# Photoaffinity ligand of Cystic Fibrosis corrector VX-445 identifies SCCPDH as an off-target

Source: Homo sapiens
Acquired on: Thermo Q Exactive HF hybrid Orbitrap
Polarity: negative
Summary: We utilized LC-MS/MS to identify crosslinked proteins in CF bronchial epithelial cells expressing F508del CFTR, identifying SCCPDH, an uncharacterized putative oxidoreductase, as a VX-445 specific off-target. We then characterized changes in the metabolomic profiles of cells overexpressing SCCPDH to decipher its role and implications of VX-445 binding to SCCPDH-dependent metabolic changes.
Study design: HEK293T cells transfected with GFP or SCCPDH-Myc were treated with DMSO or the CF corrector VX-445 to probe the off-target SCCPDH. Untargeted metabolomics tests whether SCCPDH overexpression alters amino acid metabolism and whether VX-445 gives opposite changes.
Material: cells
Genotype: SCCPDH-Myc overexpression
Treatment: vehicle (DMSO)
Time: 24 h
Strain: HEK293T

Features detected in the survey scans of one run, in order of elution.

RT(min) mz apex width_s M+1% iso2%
1.32 377.182 2.2e4 12 - -
1.32 403.021 2.2e4 16 - -
1.32 183.004 2.1e4 3 - -
1.32 121.029 1.4e5 4 - -
1.32 361.151 7.8e4 5 - -
1.32 144.045 6.0e4 3 - -
1.32 229.144 5.6e4 6 - -
1.32 319.140 3.9e4 7 - -
1.32 135.044 3.1e4 3 - -
1.32 167.107 2.3e4 5 - -
1.32 303.145 2.2e4 10 - -
1.32 229.009 2.1e4 10 - -
1.32 215.092 1.1e5 5 - -
1.32 97.066 6.6e4 9 - -
1.32 113.060 6.4e4 8 - -
1.32 187.006 6.2e4 4 - -
1.32 333.119 5.1e4 4 - -
1.32 153.091 3.0e4 7 - -
1.32 447.027 2.9e4 20 - -
1.32 285.134 2.3e4 9 - -
1.32 95.050 2.3e4 9 - -
1.33 100.933 1.4e5 52 - -
1.33 215.128 6.9e4 4 - -
1.33 283.110 3.6e4 4 - -
1.33 321.119 3.3e4 4 - -
1.33 245.139 2.7e4 5 - -
1.33 152.001 2.6e4 2 - -
1.33 190.993 2.6e4 21 - -
1.33 188.986 2.1e4 3 - -
1.33 155.107 4.2e4 4 - -
1.33 257.139 4.0e4 7 - -
1.33 347.171 3.7e4 9 - -
1.33 313.129 2.7e4 7 - -
1.33 287.150 2.7e4 6 - -
1.33 299.026 2.1e4 3 - -
1.34 172.991 5.2e4 4 - -
1.34 373.150 3.0e4 8 - -
1.34 137.060 2.4e4 9 - -
1.34 87.009 7.0e4 11 - -
1.34 155.071 6.8e4 7 - -
